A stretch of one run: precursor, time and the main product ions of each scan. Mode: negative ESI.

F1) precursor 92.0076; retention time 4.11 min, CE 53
50.1229[83]
51.6546[87]
51.9392[76]
54.4408[89]
57.2060[100]
60.6883[95]
76.7653[95]

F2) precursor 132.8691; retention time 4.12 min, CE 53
68.9958[100]
74.9675[8]
112.9873[21]
120.8754[10]
132.8692[77]

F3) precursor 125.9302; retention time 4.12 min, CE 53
50.4658[19]
50.5977[20]
50.8828[20]
73.3305[19]
79.2457[23]
91.9922[100]
125.9303[47]

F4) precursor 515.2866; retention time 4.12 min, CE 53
55.9417[7]
79.9578[96]
80.9660[17]
81.9537[33]
106.9823[11]
139.8282[9]
316.1452[9]
515.2823[100]

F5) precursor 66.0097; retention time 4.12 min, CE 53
52.6567[2]
62.1160[2]
66.0098[100]

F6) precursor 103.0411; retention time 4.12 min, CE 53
53.2324[28]
59.0137[60]
62.1293[29]
64.5525[37]
91.9936[100]

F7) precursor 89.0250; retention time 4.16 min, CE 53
52.1872[2]
54.3908[2]
62.4361[2]
70.5702[2]
71.0138[3]
89.0251[100]

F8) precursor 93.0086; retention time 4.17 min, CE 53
61.2804[23]
64.0996[27]
65.0144[52]
65.9986[39]
81.4742[32]
93.0102[100]

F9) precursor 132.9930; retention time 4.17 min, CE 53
68.9958[100]
91.9900[31]
94.1012[7]
112.9868[19]

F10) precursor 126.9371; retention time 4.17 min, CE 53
53.9645[16]
57.7937[23]
60.0696[21]
62.2480[18]
75.8300[23]
82.9463[100]

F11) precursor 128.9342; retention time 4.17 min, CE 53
65.0981[41]
84.9437[71]
91.9938[100]
97.0894[40]

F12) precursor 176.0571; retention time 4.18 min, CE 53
64.8467[87]
72.9069[90]
91.9931[99]
126.7571[100]
146.6002[94]

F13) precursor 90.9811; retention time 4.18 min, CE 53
56.9495[85]
60.3413[100]
71.5549[83]

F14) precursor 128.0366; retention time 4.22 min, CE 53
51.4529[28]
57.6562[34]
71.1282[42]
75.7020[35]
77.3913[38]
93.7491[38]
128.0366[100]

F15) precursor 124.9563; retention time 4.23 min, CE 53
50.0846[6]
56.3475[8]
75.2592[7]
77.5211[7]
79.9577[11]
91.9897[9]
96.9610[100]

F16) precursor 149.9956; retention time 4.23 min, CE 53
59.2512[22]
66.5747[20]
85.0427[22]
91.9907[100]
98.3749[25]

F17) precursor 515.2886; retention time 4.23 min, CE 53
79.9578[100]
80.9657[12]
81.9536[56]
82.9614[8]
91.9910[11]
462.2297[6]

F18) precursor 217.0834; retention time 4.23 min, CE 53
87.8937[100]
164.9772[99]
164.9923[84]
187.0441[92]

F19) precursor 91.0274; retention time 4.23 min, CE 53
57.0371[69]
68.8829[80]
75.6260[100]
86.7057[91]

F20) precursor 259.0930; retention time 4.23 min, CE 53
88.9194[29]
91.9888[34]
91.9939[27]
113.8846[24]
135.0473[100]
141.1512[26]

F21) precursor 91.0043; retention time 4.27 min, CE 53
54.5754[83]
71.4910[100]
73.8720[92]
89.2920[93]

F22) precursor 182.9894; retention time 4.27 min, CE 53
68.9958[100]
112.9871[25]

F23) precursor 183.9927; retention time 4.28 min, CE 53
68.9958[100]
69.9992[43]
91.9914[11]
110.9501[5]
112.0793[5]
112.9872[9]
113.9905[25]

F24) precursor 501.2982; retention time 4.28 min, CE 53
79.9577[31]
80.9658[5]
81.9536[77]
81.9620[12]
82.9614[11]
91.9880[4]
91.9939[5]
106.9825[3]
108.9779[6]
501.2924[100]

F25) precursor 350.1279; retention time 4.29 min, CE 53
79.9579[100]
91.9929[44]
93.9741[16]
103.1106[15]
124.0091[27]
241.7244[19]

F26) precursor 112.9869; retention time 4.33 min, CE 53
68.9959[100]
112.9872[4]

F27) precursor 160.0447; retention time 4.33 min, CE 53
54.2332[17]
56.2175[19]
56.3590[21]
59.0562[17]
91.9924[100]
98.3305[28]
128.0271[23]

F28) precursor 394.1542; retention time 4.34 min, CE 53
79.9577[100]
91.9925[57]
108.9118[9]
124.0086[56]
283.9613[10]
394.1547[23]

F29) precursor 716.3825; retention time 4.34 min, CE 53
79.9578[100]
80.9656[19]
91.9896[7]
101.8994[7]
106.9819[11]
316.3476[7]
323.8627[7]
343.0790[9]
498.2888[67]
645.6193[8]

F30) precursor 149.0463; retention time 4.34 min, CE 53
121.5668[100]

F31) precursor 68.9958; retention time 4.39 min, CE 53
50.9229[100]
58.0255[94]

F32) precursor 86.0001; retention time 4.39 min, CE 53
54.5927[9]
55.4904[11]
66.3244[9]
86.0002[100]

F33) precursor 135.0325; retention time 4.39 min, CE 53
65.0147[46]
66.0097[14]
91.9891[21]
91.9942[10]
92.0261[100]
114.9165[9]
117.9611[11]
135.0327[65]

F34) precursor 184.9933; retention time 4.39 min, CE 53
55.8320[23]
57.1558[24]
68.9959[100]
115.0321[24]
125.0401[27]
146.7739[24]
151.2444[28]

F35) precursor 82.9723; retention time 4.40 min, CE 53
50.3334[93]
52.5185[100]
53.8271[86]
58.4191[96]
66.0166[98]

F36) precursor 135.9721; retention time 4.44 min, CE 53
90.2471[10]
93.0298[19]
116.5679[9]
135.9723[100]

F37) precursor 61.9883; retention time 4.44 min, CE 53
61.9884[100]

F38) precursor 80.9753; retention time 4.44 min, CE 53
51.3212[84]
53.8106[100]
56.7029[86]
66.8450[88]
71.0300[87]
78.4475[94]

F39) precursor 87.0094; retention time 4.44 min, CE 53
56.9154[55]
64.9291[64]
71.0256[74]
87.0094[100]

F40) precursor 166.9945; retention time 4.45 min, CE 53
68.9958[100]
91.9896[72]
97.0898[20]
118.8995[22]
134.1646[18]
141.9788[18]
157.0046[20]

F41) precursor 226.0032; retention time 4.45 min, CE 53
55.9074[38]
65.0937[39]
66.0287[40]
79.9579[100]
80.9660[46]
84.0061[42]
100.0415[62]
113.9011[45]
215.2724[45]
226.0065[42]

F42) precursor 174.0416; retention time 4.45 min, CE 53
58.0298[87]
64.0797[68]
88.0411[100]
158.8812[85]

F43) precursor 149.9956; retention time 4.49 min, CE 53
50.7947[23]
52.1094[22]
70.2348[28]
82.5557[25]
85.4781[25]
106.0059[61]
140.6577[27]
149.9960[100]

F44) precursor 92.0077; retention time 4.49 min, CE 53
59.5836[100]
78.4731[93]
83.4133[100]

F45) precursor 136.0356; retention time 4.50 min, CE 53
65.0146[36]
66.0098[14]
66.0180[31]
80.9659[22]
91.9896[29]
92.0265[27]
93.0241[32]
93.0299[100]
130.9031[17]
136.0369[83]

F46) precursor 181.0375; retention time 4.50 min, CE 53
65.0145[28]
66.0098[11]
92.0262[100]
135.0326[61]
169.0712[10]

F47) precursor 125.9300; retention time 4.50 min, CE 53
63.1470[23]
65.4715[18]
71.5360[20]
84.5345[21]
91.9931[100]
107.1566[24]
125.9297[40]

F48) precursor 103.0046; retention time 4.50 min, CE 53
59.0138[81]
84.0464[51]
91.9890[100]
91.9939[61]
98.1251[53]

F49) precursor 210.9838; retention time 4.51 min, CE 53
68.9956[99]
91.9890[100]
109.9900[77]
137.0084[87]

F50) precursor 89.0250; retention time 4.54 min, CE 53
51.4348[2]
61.9617[2]
65.1724[2]
71.0139[5]
75.2830[3]
89.0252[100]

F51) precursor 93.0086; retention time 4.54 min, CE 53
58.2354[25]
58.6489[25]
59.8410[27]
65.0145[48]
77.8220[28]
79.2725[33]
80.3247[27]
93.0103[100]

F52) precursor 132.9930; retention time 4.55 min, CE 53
55.0663[10]
68.9959[100]
91.9894[36]
112.9869[17]

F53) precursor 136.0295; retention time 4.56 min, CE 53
65.0145[31]
66.0179[36]
67.0131[12]
80.9660[13]
91.9913[58]
92.0261[27]
93.0237[18]
93.0296[100]
132.0724[12]

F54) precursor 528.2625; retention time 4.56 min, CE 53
79.9578[100]
80.9656[18]
91.9879[14]
91.9939[18]
106.9821[11]
124.0083[10]
190.0226[7]
310.1624[7]
506.0182[9]
528.2638[60]

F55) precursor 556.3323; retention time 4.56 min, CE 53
79.9577[100]
80.9658[14]
91.9904[41]
154.9676[9]
291.1027[8]
311.1758[9]
313.9322[9]

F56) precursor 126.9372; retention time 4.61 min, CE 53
62.8889[18]
66.9123[19]
82.9467[100]
87.9020[22]
91.9882[67]
91.9944[72]
122.9400[20]

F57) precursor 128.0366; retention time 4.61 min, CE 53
59.6491[39]
64.1181[50]
77.7074[36]
91.9911[100]
128.0369[81]

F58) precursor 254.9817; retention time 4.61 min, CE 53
59.0137[14]
59.9995[14]
73.9346[17]
87.0094[100]
91.9900[47]
115.0048[32]
124.1421[16]

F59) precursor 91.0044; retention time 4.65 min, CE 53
59.2029[85]
80.1422[100]

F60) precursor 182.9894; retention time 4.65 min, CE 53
68.9958[100]
112.9871[25]

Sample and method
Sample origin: Mus musculus
Instrument: Thermo Q Exactive Orbitrap
This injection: dose: 3 µg per mouse; treatment: intracerebroventricular leptin; time: 4 h after injection; material: duodenum intestinal content; sample source: Intestinal content; treatment group: Leptin
Dataset: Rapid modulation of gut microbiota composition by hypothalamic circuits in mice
